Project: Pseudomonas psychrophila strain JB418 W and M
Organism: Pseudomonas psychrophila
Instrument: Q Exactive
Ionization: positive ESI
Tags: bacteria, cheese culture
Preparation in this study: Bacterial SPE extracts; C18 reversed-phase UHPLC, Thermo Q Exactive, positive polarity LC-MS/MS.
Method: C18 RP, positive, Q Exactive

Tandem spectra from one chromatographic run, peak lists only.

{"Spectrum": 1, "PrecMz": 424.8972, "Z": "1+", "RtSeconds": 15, "peaks": [[53.931,2],[53.977,2],[79.074,2],[90.977,100],[91.866,3],[158.964,3],[162.050,2],[220.935,61],[288.923,29],[389.895,2]]}

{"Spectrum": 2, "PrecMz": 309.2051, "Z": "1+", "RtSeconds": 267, "peaks": [[57.071,8],[64.981,5],[81.070,8],[123.081,9],[130.001,6],[137.096,6],[144.152,7],[273.186,10],[291.195,21],[309.204,100]]}

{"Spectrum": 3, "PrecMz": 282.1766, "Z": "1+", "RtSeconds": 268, "peaks": [[196.250,12],[252.998,10],[263.161,14],[282.176,100]]}

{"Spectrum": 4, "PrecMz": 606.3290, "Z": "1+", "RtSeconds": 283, "peaks": [[86.097,9],[227.118,18],[255.113,93],[256.116,7],[283.108,100],[284.111,7],[380.161,62],[381.164,9],[465.251,4],[493.244,4]]}

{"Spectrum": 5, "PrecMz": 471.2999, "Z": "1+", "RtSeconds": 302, "peaks": [[237.116,16],[255.127,100],[256.130,5],[273.138,54],[291.147,6],[397.254,3],[435.278,8],[438.314,3],[438.515,3],[453.289,6]]}

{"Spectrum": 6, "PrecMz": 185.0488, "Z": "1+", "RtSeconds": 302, "peaks": [[51.004,6],[56.965,41],[60.958,11],[84.960,30],[114.008,7],[137.028,8],[162.008,12],[166.095,7],[167.037,8],[185.049,100]]}

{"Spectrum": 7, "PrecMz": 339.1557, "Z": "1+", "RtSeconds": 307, "peaks": [[55.975,3],[62.982,100],[63.016,3],[77.969,4],[117.160,3],[121.083,3],[257.116,3],[282.084,5],[339.154,42]]}

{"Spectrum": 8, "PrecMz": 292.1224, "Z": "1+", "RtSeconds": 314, "peaks": [[56.965,9],[57.070,3],[185.048,4],[225.117,8],[243.127,40],[261.137,19],[269.106,32],[280.106,3],[287.117,100],[288.119,4]]}

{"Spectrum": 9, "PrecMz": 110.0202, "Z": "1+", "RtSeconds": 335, "peaks": [[67.055,7],[72.937,3],[77.999,15],[81.070,5],[86.007,2],[87.004,100],[88.004,4],[90.948,2],[96.009,8],[97.010,2]]}

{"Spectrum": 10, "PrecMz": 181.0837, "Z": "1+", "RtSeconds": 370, "peaks": [[56.965,79],[97.991,28],[113.964,8],[116.002,24],[116.972,100],[123.042,36],[134.013,9],[139.988,27],[140.068,16],[181.084,33]]}

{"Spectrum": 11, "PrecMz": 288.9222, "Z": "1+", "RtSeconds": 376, "peaks": [[90.977,100],[97.081,4],[220.935,17]]}

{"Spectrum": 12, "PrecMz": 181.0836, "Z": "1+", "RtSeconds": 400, "peaks": [[56.965,36],[97.991,10],[113.964,7],[116.002,9],[116.972,100],[123.042,33],[123.080,8],[139.988,34],[140.068,11],[181.084,14]]}

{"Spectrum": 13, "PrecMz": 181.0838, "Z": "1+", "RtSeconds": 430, "peaks": [[56.965,20],[57.935,8],[97.991,3],[98.961,8],[116.972,100],[123.042,19],[123.080,6],[139.988,24],[140.068,5],[181.084,5]]}

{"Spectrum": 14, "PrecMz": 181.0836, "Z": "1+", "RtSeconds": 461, "peaks": [[56.965,8],[57.935,5],[97.991,3],[98.961,7],[116.002,2],[116.972,100],[123.042,11],[139.988,29],[148.962,4],[181.084,6]]}

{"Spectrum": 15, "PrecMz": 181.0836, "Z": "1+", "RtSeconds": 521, "peaks": [[57.935,4],[113.964,4],[116.972,100],[123.042,17],[123.080,4],[139.988,28],[181.084,9]]}

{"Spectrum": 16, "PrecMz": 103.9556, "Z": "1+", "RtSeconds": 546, "peaks": [[58.065,11],[60.081,4],[62.929,100]]}

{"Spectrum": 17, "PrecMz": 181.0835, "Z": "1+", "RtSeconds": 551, "peaks": [[96.959,5],[98.961,7],[104.948,5],[116.972,100],[123.042,9],[123.081,6],[139.988,27],[181.084,12]]}
